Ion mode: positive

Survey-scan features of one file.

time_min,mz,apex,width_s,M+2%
0.08,139.024,4.1e0,5,-
0.08,143.969,2.4e1,3,-
0.09,158.968,4.2e1,11,-
0.09,158.009,1.0e1,2,-
0.11,112.957,7.1e0,4,-
0.12,149.957,7.1e0,3,-
0.14,185.988,1.7e1,5,-
0.14,163.944,5.1e0,6,-
0.14,145.931,1.1e1,5,-
0.14,258.890,8.1e0,5,-
0.15,112.974,4.1e0,5,-
0.16,139.968,1.6e1,7,-
0.17,135.946,1.4e1,5,-
0.18,158.005,1.1e1,3,-
0.21,112.959,5.1e0,12,-
0.22,130.973,3.9e1,17,-
0.22,155.008,2.7e1,17,-
0.22,142.968,1.8e1,9,-
0.23,182.980,1.8e1,5,-
0.23,118.950,1.2e1,4,-
0.25,135.948,1.5e1,4,-
0.31,163.942,4.1e0,4,-
0.32,117.942,1.6e1,4,-
0.32,156.022,5.1e0,6,-
0.36,139.970,1.4e1,9,-
0.36,186.965,2.1e1,9,-
0.36,149.959,6.1e0,3,-
0.38,201.019,1.1e1,4,-
0.39,117.940,1.7e1,10,-
0.39,158.015,1.1e1,5,-
0.39,118.943,7.1e0,4,-
0.39,115.977,5.1e0,3,-
0.40,128.955,2.4e1,10,-
0.41,182.990,1.1e1,4,-
0.44,140.000,7.1e0,4,-
0.46,107.072,4.1e0,9,-
0.47,135.955,1.1e1,4,-
0.49,143.963,2.2e1,5,-
0.49,142.967,1.7e1,7,-
0.51,140.966,7.1e0,6,-
0.52,158.967,4.3e1,20,-
0.53,135.947,1.1e1,6,-
0.54,130.976,2.3e1,3,-
0.55,128.954,2.6e1,9,-
0.57,139.969,1.2e1,3,-
0.57,182.987,8.5e0,4,-
0.57,156.015,7.1e0,6,-
0.58,102.095,1.6e1,7,-
0.58,114.977,6.5e0,5,-
0.58,140.998,5.0e0,5,-
0.59,118.945,8.1e0,4,-
0.60,201.020,5.7e0,6,-
0.61,112.955,4.1e0,5,-
0.62,149.957,1.2e1,4,-
0.63,101.975,6.1e0,5,-
0.69,146.173,4.3e1,4,-
0.69,499.909,2.2e1,3,-
0.70,527.885,4.1e1,3,-
0.70,117.951,3.6e1,4,-
0.70,152.046,2.7e1,2,-
0.70,105.008,2.5e1,4,-
0.70,711.786,1.3e1,3,-
0.70,156.019,1.2e1,5,-
0.71,147.056,4.1e1,3,-
0.71,100.027,3.4e1,4,-
0.71,524.917,3.3e1,3,-
0.71,115.992,1.7e1,4,-
0.71,172.072,1.6e1,4,-
0.71,116.992,1.3e1,3,-
0.71,110.270,1.2e1,3,-
0.71,125.039,8.0e0,4,-
0.72,127.029,3.7e1,3,-
0.72,149.960,2.5e1,3,-
0.72,613.863,1.7e1,2,-
0.72,265.930,1.5e1,4,-
0.72,302.911,1.4e1,3,-
0.73,301.910,2.7e1,4,-
0.73,155.014,1.0e1,3,-
0.77,947.579,3.8e1,2,-
0.79,1374.367,4.2e1,3,-
0.79,1119.467,3.6e1,3,-
0.79,1199.447,3.3e1,3,-
0.83,133.065,3.1e1,3,-
0.85,223.984,2.6e1,3,-
0.86,120.068,3.7e1,3,-
0.86,176.107,2.7e1,3,-
0.87,252.983,2.7e1,3,-
0.88,221.032,2.0e1,4,-
0.93,462.190,3.7e1,4,-
0.93,120.073,1.8e1,5,-
0.94,115.043,3.4e1,4,-
0.94,189.048,2.8e1,4,-
0.95,327.127,3.2e1,3,-
0.95,204.094,2.8e1,3,-
0.96,696.223,4.3e1,3,-
0.96,1038.349,2.0e1,3,-
0.96,337.086,1.9e1,6,-
0.96,174.082,3.9e1,2,-
0.96,559.103,1.7e1,4,-
0.97,414.059,4.2e1,5,-
0.97,134.048,3.5e1,6,-
0.97,525.680,2.6e1,4,-
0.98,836.129,3.9e1,3,-
0.98,1543.374,3.7e1,3,-
0.98,1201.243,3.6e1,3,-
0.98,219.111,2.4e1,4,-
0.98,380.694,1.5e1,5,-
0.99,837.141,3.9e1,6,-
0.99,265.025,2.6e1,5,-
0.99,861.137,2.3e1,3,-
1.00,741.159,1.3e1,4,-
1.00,784.171,8.1e0,2,-
1.01,775.153,2.9e1,2,-
1.01,354.110,2.6e1,6,-
1.01,433.026,1.9e1,9,-
1.01,805.175,1.9e1,3,-
1.01,141.965,1.0e1,4,-
1.03,133.072,1.1e1,5,-
1.04,776.110,2.1e1,3,-
1.05,324.025,2.9e1,5,-
1.05,185.011,2.2e1,8,-
1.05,397.057,1.8e1,4,-
1.05,486.047,1.8e1,4,-
1.06,247.053,2.3e1,6,-
1.07,129.025,1.3e1,3,-
1.07,495.023,3.0e1,7,-
1.07,435.032,1.3e1,7,-
1.07,332.980,8.1e0,4,-
1.07,128.039,4.1e0,4,-
1.08,149.074,7.1e0,3,-
1.09,368.010,2.1e1,4,-
1.09,348.083,2.0e1,3,-
1.09,116.038,7.1e0,7,-
1.10,277.038,4.3e1,3,-
1.10,189.050,1.6e1,4,-
1.11,205.957,2.2e1,6,-
1.11,110.012,4.1e0,5,-
1.12,487.050,7.9e0,4,-
1.12,177.961,1.4e1,4,-
1.12,116.076,1.1e1,4,-
1.12,101.024,7.3e0,4,-
1.13,134.050,1.8e1,8,-
1.14,275.995,3.7e1,5,-
1.14,102.093,1.1e1,7,-
1.16,325.048,4.0e1,6,-
1.16,106.053,5.1e0,10,-
1.17,276.127,3.4e1,6,-
1.17,396.038,3.2e1,3,-
1.18,129.024,1.1e1,4,-
1.18,201.016,7.1e0,4,-
1.18,107.074,4.1e0,5,-
1.19,150.079,9.7e0,4,-
1.19,494.019,7.1e0,6,-
1.20,348.090,1.2e1,4,-
1.20,497.011,6.1e0,5,-
1.20,115.962,4.1e0,5,-
1.21,113.968,2.1e1,9,-
1.21,158.970,1.6e1,6,-
1.21,143.040,1.1e1,4,-
1.22,514.127,2.2e1,3,-
1.23,297.089,8.1e0,5,-
1.23,325.115,8.1e0,5,-
1.23,576.082,6.1e0,3,-
1.23,116.030,4.1e0,4,-
1.23,276.005,4.1e1,6,-
1.23,322.089,1.5e1,9,-
1.23,217.953,9.1e0,3,-
1.23,544.157,7.1e0,5,-
1.24,174.075,2.0e1,4,-
1.24,149.960,8.1e0,3,-
1.25,264.029,8.1e0,4,-
1.26,157.020,2.2e1,8,-
1.28,229.977,6.1e0,4,-
1.28,541.071,4.1e0,5,-
1.29,127.046,2.6e1,6,-
1.30,136.066,3.4e1,3,-
1.30,115.045,2.0e1,3,-
1.30,101.031,1.8e1,5,-
1.30,147.080,1.3e1,7,-
1.31,401.996,7.8e0,4,-
1.31,706.188,6.1e0,3,-
1.32,322.096,1.4e1,4,-
1.32,145.059,8.1e0,7,-
1.33,130.057,2.5e1,6,-
1.33,244.998,1.5e1,6,-
1.33,116.075,6.1e0,5,-
1.33,403.983,6.1e0,4,-
1.34,382.098,1.7e1,4,-
1.34,187.024,9.3e0,5,-
1.34,117.944,7.1e0,9,-
1.34,115.043,1.4e1,7,-
1.34,134.047,1.0e1,7,-
1.34,440.028,8.1e0,5,-
1.35,113.027,2.0e1,4,-
1.35,227.026,1.3e1,4,-
1.35,101.025,6.1e0,4,-
1.35,107.070,5.1e0,6,-
1.36,299.971,9.1e0,4,-
1.36,170.018,5.1e0,3,-
1.37,143.038,2.7e1,5,-
